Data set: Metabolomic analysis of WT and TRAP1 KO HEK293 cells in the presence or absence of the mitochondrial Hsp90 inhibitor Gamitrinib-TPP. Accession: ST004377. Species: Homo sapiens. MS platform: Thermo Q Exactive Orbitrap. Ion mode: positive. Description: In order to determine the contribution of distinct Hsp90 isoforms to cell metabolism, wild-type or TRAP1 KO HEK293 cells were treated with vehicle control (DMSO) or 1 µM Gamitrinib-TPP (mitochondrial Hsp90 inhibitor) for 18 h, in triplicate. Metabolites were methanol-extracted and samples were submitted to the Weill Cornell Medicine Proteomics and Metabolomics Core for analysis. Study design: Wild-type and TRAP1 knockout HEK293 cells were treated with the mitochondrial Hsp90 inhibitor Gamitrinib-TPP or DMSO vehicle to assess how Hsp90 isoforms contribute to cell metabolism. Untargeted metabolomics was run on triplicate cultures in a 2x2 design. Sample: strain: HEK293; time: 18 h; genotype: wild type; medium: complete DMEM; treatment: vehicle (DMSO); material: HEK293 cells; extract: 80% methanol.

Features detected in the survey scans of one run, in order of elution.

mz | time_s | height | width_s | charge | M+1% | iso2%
318.049 | 910 | 1.7e4 | 17 | - | - | -
297.057 | 913 | 5.3e4 | 20 | 1 | 20 | -
354.007 | 913 | 2.3e4 | 21 | - | - | -
356.957 | 914 | 3.9e4 | 24 | - | - | -
252.972 | 914 | 3.7e4 | 22 | - | - | -
411.125 | 914 | 3.3e4 | 14 | - | - | -
275.025 | 914 | 2.7e4 | 21 | - | - | -
316.051 | 915 | 1.2e5 | 22 | 1 | 18 | -
297.007 | 915 | 3.2e4 | 21 | - | - | -
258.980 | 915 | 3.2e4 | 18 | - | - | -
341.003 | 917 | 4.6e4 | 58 | - | - | -
334.975 | 917 | 2.3e4 | 20 | - | - | -
362.985 | 918 | 3.7e4 | 53 | - | - | -
155.079 | 918 | 1.9e4 | 22 | - | - | -
380.859 | 919 | 4.1e4 | 56 | - | - | -
384.967 | 921 | 4.9e4 | 30 | - | - | -
306.075 | 922 | 7.1e4 | 17 | - | - | -
115.087 | 923 | 1.2e5 | 31 | - | - | -
189.135 | 925 | 5.1e4 | 26 | - | - | -
316.866 | 925 | 2.1e4 | 83 | - | - | -
322.874 | 926 | 3.0e4 | 78 | - | - | -
341.918 | 926 | 1.9e4 | 80 | - | - | -
278.881 | 929 | 3.9e4 | 81 | - | - | -
326.888 | 929 | 3.7e4 | 67 | - | - | -
382.866 | 929 | 2.6e4 | 66 | - | - | -
183.975 | 930 | 1.9e5 | 87 | - | - | -
284.889 | 930 | 2.4e4 | 66 | - | - | -
420.851 | 930 | 1.9e4 | 75 | - | - | -
164.930 | 931 | 2.6e5 | 243 | - | - | -
262.907 | 931 | 1.7e5 | 83 | - | - | -
484.831 | 931 | 2.1e4 | 33 | - | - | -
366.881 | 931 | 2.1e4 | 68 | - | - | -
300.892 | 932 | 9.7e4 | 83 | - | - | -
251.160 | 932 | 4.4e4 | 26 | - | - | -
169.134 | 934 | 3.6e4 | 389 | - | - | -
306.093 | 935 | 1.4e5 | 14 | 1 | 10 | -
424.102 | 935 | 1.2e5 | 14 | 1 | 17 | -
340.884 | 935 | 6.4e4 | 70 | - | - | -
328.075 | 936 | 1.3e5 | 14 | 1 | 10 | -
240.925 | 936 | 9.6e4 | 81 | - | - | -
506.814 | 936 | 1.9e4 | 74 | - | - | -
261.952 | 938 | 4.4e4 | 74 | - | - | -
446.084 | 938 | 3.5e4 | 14 | - | - | -
163.108 | 938 | 2.4e4 | 34 | - | - | -
344.049 | 938 | 1.9e4 | 13 | - | - | -
263.087 | 938 | 1.8e4 | 13 | - | - | -
162.132 | 939 | 2.0e4 | 29 | - | - | -
106.046 | 939 | 1.8e4 | 317 | - | - | -
158.922 | 940 | 8.8e4 | 244 | - | - | -
330.073 | 940 | 3.5e4 | 60 | - | - | -
322.993 | 943 | 2.3e4 | 28 | - | - | -
153.066 | 943 | 1.8e4 | 43 | - | - | -
358.030 | 946 | 5.4e4 | 25 | - | - | -
144.102 | 946 | 3.7e4 | 428 | - | - | -
563.978 | 951 | 1.0e5 | 22 | 1 | 22 | 15
581.004 | 951 | 4.2e4 | 22 | - | - | -
643.942 | 951 | 2.7e4 | 24 | 1 | 36 | -
589.944 | 951 | 1.8e4 | 21 | - | - | -
545.981 | 952 | 1.5e5 | 21 | 1 | 14 | -
567.963 | 952 | 6.0e4 | 21 | - | - | -
562.994 | 952 | 3.8e4 | 20 | - | - | -
237.144 | 952 | 3.4e4 | 42 | - | - | -
585.960 | 952 | 3.0e4 | 22 | - | - | -
586.994 | 952 | 2.8e4 | 22 | - | - | -
541.025 | 952 | 2.8e4 | 20 | - | - | -
665.925 | 952 | 2.5e4 | 20 | - | - | -
487.213 | 952 | 2.5e4 | 25 | - | - | -
152.057 | 954 | 1.9e4 | 36 | - | - | -
424.858 | 956 | 1.9e4 | 68 | - | - | -
404.865 | 957 | 3.2e4 | 80 | - | - | -
261.121 | 957 | 2.6e4 | 85 | - | - | -
246.181 | 959 | 3.4e4 | 26 | - | - | -
246.933 | 959 | 2.1e4 | 62 | - | - | -
287.948 | 964 | 1.8e4 | 79 | - | - | -
259.961 | 967 | 2.1e4 | 72 | - | - | -
113.046 | 968 | 2.1e4 | 76 | - | - | -
603.024 | 969 | 6.7e4 | 16 | 1 | 18 | -
405.009 | 969 | 4.3e4 | 16 | - | - | -
625.006 | 969 | 3.5e4 | 14 | - | - | -
250.038 | 971 | 2.2e5 | 32 | 1 | 9 | 6
598.068 | 971 | 1.4e5 | 16 | 1 | 18 | -
422.036 | 971 | 3.4e4 | 16 | - | - | -
147.106 | 972 | 2.8e4 | 8 | - | - | -
157.080 | 976 | 1.7e4 | 138 | - | - | -
147.106 | 977 | 7.7e4 | 16 | - | - | -
272.020 | 977 | 4.3e4 | 28 | - | - | -
147.102 | 977 | 2.1e4 | 21 | - | - | -
294.002 | 979 | 3.1e4 | 28 | - | - | -
327.008 | 980 | 4.3e4 | 396 | - | - | -
130.091 | 980 | 2.3e4 | 30 | - | - | -
130.081 | 981 | 2.4e4 | 14 | - | - | -
387.030 | 984 | 5.6e4 | 29 | - | - | -
231.069 | 984 | 3.8e4 | 34 | - | - | -
367.031 | 984 | 3.3e4 | 33 | - | - | -
431.012 | 984 | 2.8e4 | 32 | - | - | -
311.035 | 985 | 8.7e4 | 32 | - | - | -
267.071 | 985 | 5.4e4 | 28 | - | - | -
229.103 | 985 | 3.3e4 | 32 | - | - | -
389.013 | 985 | 2.2e4 | 34 | - | - | -
289.053 | 986 | 1.2e5 | 30 | - | - | -
